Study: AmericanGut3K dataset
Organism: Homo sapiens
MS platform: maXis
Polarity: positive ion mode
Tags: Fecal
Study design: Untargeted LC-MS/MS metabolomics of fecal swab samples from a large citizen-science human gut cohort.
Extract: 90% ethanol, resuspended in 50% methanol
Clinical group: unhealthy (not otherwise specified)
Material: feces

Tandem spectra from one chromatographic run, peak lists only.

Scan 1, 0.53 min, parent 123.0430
mz <- c(94.0706, 95.0484, 96.0519, 105.0683, 123.0425)
int <- c(4, 29, 6, 4, 100)

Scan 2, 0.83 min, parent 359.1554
mz <- c(117.0768, 130.0892, 132.0995, 136.0784, 141.1090, 173.0558, 177.1636, 187.1080, 188.1088, 224.0999, 225.1115, 226.1148, 237.1228, 244.1366, 245.0736, 252.0998, 257.0997, 270.1078, 272.1179, 341.1514, 357.1789, 359.1563)
int <- c(10, 10, 8, 9, 10, 19, 8, 100, 19, 15, 9, 16, 8, 22, 10, 16, 8, 9, 8, 12, 39, 86)

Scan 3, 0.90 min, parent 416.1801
mz <- c(84.0840, 141.1005, 155.0805, 169.0985, 173.0529, 173.0929, 215.0411, 244.1264, 245.1311, 252.1000, 270.1081, 271.1089, 286.1394, 295.0763, 313.1571, 323.1339, 324.1401, 341.1383, 386.1903, 398.1570, 414.1978, 416.1763)
int <- c(9, 14, 21, 9, 10, 19, 10, 50, 13, 8, 18, 8, 12, 8, 17, 11, 18, 13, 8, 13, 32, 100)

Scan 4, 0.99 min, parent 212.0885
mz <- c(84.9582, 94.0661, 97.0227, 99.0340, 111.0703, 121.0621, 125.0546, 125.9860, 127.0401, 130.0835, 137.1069, 144.0528, 155.0808, 162.0050, 166.0854, 186.0875, 191.0378, 195.0253, 195.0697, 201.1276, 202.1296, 212.0851)
int <- c(8, 9, 11, 15, 9, 9, 10, 15, 7, 9, 7, 10, 16, 8, 13, 12, 9, 14, 22, 16, 9, 100)

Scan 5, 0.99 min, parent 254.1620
mz <- c(81.8690, 98.0577, 116.0676, 122.1013, 125.0672, 126.9829, 130.0487, 136.0769, 137.0464, 156.0462, 157.0310, 167.1183, 170.0656, 194.0457, 194.1277, 195.1140, 196.1169, 208.0964, 212.1050, 220.1059, 237.0376, 254.1625)
int <- c(5, 5, 6, 5, 4, 5, 7, 12, 27, 5, 6, 23, 4, 5, 7, 94, 17, 12, 5, 5, 4, 100)

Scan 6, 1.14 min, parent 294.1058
mz <- c(84.0430, 122.0635, 123.0427, 132.0646, 134.0475, 136.0746, 138.0579, 155.0525, 181.0566, 182.0530, 199.1162, 200.0533, 210.0745, 229.0336, 230.1361, 233.2299, 251.1012, 256.1300, 270.1545, 276.1485, 292.1669, 294.1050)
int <- c(6, 5, 3, 5, 4, 10, 4, 3, 23, 4, 5, 4, 3, 5, 6, 3, 6, 4, 3, 5, 4, 100)

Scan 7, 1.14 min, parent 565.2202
mz <- c(120.0794, 138.0491, 141.0620, 145.0520, 171.0739, 181.0567, 186.9916, 188.0728, 205.1013, 268.1310, 270.0849, 272.1238, 294.1055, 295.1111, 330.9710, 358.0840, 368.1122, 376.2256, 379.1555, 386.1513, 496.7178, 520.2053)
int <- c(6, 6, 8, 5, 6, 10, 5, 6, 5, 6, 5, 14, 100, 17, 5, 5, 6, 5, 5, 5, 7, 5)

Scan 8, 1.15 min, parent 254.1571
mz <- c(125.0715, 137.0440, 167.1183, 194.1257, 195.1121, 196.1162, 254.1608)
int <- c(16, 15, 19, 11, 100, 8, 98)

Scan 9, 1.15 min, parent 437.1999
mz <- c(113.0715, 114.0755, 116.0685, 130.0474, 132.0660, 141.0654, 142.0668, 166.0833, 227.1021, 229.1194, 237.0865, 245.1463, 246.1539, 247.1332, 255.0975, 272.1238, 273.1272, 274.1835, 275.1281, 352.1500, 400.1757, 418.1769)
int <- c(45, 4, 5, 5, 19, 87, 6, 7, 5, 19, 5, 5, 6, 6, 48, 100, 11, 5, 8, 9, 5, 9)

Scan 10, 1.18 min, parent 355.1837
mz <- c(120.0801, 144.1007, 148.0982, 166.0850, 167.0876, 187.1090, 188.0665, 190.1075, 191.1073, 328.0793, 346.0984)
int <- c(76, 49, 17, 55, 15, 4, 9, 100, 5, 8, 9)

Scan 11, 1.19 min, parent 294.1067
mz <- c(85.0263, 90.0561, 120.0849, 123.0414, 124.0497, 130.0824, 132.0713, 136.0784, 138.0567, 166.0923, 169.1088, 178.0540, 181.0562, 182.0633, 191.0159, 198.0712, 231.0713, 247.0685, 251.1033, 270.1559, 276.0988, 294.1024)
int <- c(6, 6, 5, 6, 7, 7, 5, 19, 8, 10, 7, 5, 10, 5, 6, 6, 5, 7, 25, 6, 6, 100)

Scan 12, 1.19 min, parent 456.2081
mz <- c(86.0586, 110.0666, 127.0873, 143.0822, 155.0816, 171.0736, 189.0863, 194.0785, 210.0168, 212.0886, 229.0600, 258.1384, 267.1146, 268.1277, 269.1416, 286.1409, 287.1354, 343.1618, 344.1277, 438.1997, 454.2192, 456.2071)
int <- c(8, 7, 5, 5, 21, 34, 34, 7, 4, 6, 5, 7, 5, 7, 4, 47, 15, 7, 5, 13, 4, 100)
